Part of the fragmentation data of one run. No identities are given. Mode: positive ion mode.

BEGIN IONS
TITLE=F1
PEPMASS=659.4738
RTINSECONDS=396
319.2430 224
337.2591 409
355.2638 999
356.2661 220
373.2780 291
410.3075 386
419.3125 609
419.8131 339
428.3159 423
483.3620 382
END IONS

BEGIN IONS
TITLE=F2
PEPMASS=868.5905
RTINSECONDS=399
319.2438 145
337.2564 851
338.2556 301
355.2668 999
356.2704 342
373.2764 289
424.2887 533
425.2914 224
442.2986 292
443.2992 166
END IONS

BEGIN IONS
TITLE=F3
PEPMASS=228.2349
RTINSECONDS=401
88.0732 181
95.0843 61
96.9370 53
102.0927 133
111.0797 49
158.1571 48
182.1187 59
194.0043 46
221.1217 61
228.2353 999
END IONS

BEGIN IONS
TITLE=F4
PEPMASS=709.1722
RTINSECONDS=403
707.1682 999
709.1667 488
END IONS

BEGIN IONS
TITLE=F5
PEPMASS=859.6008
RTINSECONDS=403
81.0681 130
159.1188 233
337.2561 263
355.2655 999
356.2677 495
373.2751 956
374.2787 222
375.2825 160
763.5627 314
764.5405 233
END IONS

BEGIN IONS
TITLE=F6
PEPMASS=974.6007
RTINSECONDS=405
148.0438 251
176.0401 191
319.2446 132
337.2560 999
338.2576 183
355.2667 288
356.2690 110
530.2949 435
531.2964 152
548.3057 272
END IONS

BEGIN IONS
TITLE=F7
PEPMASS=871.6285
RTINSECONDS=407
319.2440 231
335.2400 158
337.2552 999
338.2574 324
355.2651 429
427.3203 259
763.5616 180
781.5771 456
782.5741 329
799.5884 511
END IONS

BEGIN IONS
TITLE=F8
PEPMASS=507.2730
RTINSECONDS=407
84.0770 66
149.0489 107
271.1477 62
315.0606 64
344.9771 93
375.2140 64
402.9788 80
411.1088 115
461.2539 84
507.2728 999
END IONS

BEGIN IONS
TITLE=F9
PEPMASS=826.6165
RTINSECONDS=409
382.3155 271
383.3165 297
400.3221 416
401.3255 178
418.3303 999
419.3398 506
790.5883 198
791.6036 162
822.5633 601
823.5578 435
END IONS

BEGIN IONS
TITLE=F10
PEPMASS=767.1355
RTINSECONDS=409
223.0630 35
255.2154 94
293.1043 37
355.0728 52
355.2625 144
356.2736 82
360.0302 39
373.2744 94
407.3089 36
767.1333 999
END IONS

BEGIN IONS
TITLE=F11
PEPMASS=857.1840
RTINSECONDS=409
90.9755 114
159.1181 96
245.1574 96
248.1651 82
355.2631 472
359.2588 78
369.2785 88
373.2818 225
395.1824 88
857.1808 999
END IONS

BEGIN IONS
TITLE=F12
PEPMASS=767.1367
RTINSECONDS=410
211.0965 37
241.1991 42
337.2551 78
355.0789 45
355.2625 95
356.2666 85
373.2699 38
545.3673 42
765.5086 45
767.1370 999
END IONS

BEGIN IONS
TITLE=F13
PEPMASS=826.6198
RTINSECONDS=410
161.1326 57
184.0768 60
355.2665 151
382.3101 58
400.3208 97
418.3354 191
432.2758 82
822.5568 999
823.5558 511
824.5654 117
END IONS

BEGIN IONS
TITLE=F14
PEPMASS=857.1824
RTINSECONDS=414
135.1178 17
149.0471 19
286.0225 22
337.2556 19
355.0710 25
355.2627 63
356.0696 40
371.1072 25
373.2729 19
857.1854 999
END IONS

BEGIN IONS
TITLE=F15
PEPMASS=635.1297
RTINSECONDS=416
80.9465 51
83.0584 49
123.0418 49
210.0842 49
225.0598 82
239.1900 48
391.2869 59
633.1423 96
633.3673 49
635.1342 999
END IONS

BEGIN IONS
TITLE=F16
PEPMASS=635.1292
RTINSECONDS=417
83.0600 87
91.0385 51
133.1277 43
180.9239 46
226.9649 52
253.1010 48
499.1351 43
601.3335 45
633.4616 64
635.1324 999
END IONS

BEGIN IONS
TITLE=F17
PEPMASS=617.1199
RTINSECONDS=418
331.9568 368
349.9687 225
351.9637 193
393.9770 269
415.9819 261
477.9918 597
540.0082 981
558.0137 328
615.2087 314
617.1203 999
END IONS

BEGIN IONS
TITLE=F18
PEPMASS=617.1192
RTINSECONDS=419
301.0684 85
351.9637 117
415.9715 102
455.9888 106
475.9926 107
477.9918 180
540.0072 497
558.0150 128
615.2144 95
617.1171 999
END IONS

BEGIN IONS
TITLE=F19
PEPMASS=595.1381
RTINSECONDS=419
223.0667 246
225.0449 261
281.0531 353
282.0576 84
285.0123 96
299.0646 999
300.0648 270
301.0625 141
355.0721 341
356.0735 168
END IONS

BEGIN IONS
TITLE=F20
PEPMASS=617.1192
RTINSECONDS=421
223.0640 42
299.0644 64
393.9755 75
413.9812 66
455.9904 95
475.9936 86
477.9875 146
540.0082 286
558.0188 62
617.1174 999
END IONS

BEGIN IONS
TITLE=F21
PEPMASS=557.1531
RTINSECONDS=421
121.0637 44
159.0667 41
195.1102 51
223.0706 38
299.0787 45
357.0709 38
538.3145 55
554.3645 85
554.8732 68
557.1525 999
END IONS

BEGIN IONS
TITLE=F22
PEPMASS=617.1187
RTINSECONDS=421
223.0677 28
299.0608 21
301.0584 26
413.9754 29
455.9809 27
476.0001 20
477.9933 60
540.0089 121
558.0126 32
617.1182 999
END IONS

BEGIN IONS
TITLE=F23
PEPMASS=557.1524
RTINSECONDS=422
90.9762 30
221.0789 33
225.0793 38
236.1196 30
311.3050 33
441.1732 33
554.2523 44
554.3643 59
555.3633 35
557.1530 999
END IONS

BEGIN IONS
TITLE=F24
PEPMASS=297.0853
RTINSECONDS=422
225.0442 131
248.9932 178
265.0227 536
266.0255 106
267.0027 366
268.0018 192
281.0527 800
282.0567 184
283.0327 999
284.0322 219
END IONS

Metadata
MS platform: maXis
Method: maXis Q-ToF LC-MS/MS
Material: synthetic conjugated bile acid mixture (bile acids CA, CDCA, DCA, HDCA, UDCA, muricholic acids with amino acids)
Run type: standard
Dataset: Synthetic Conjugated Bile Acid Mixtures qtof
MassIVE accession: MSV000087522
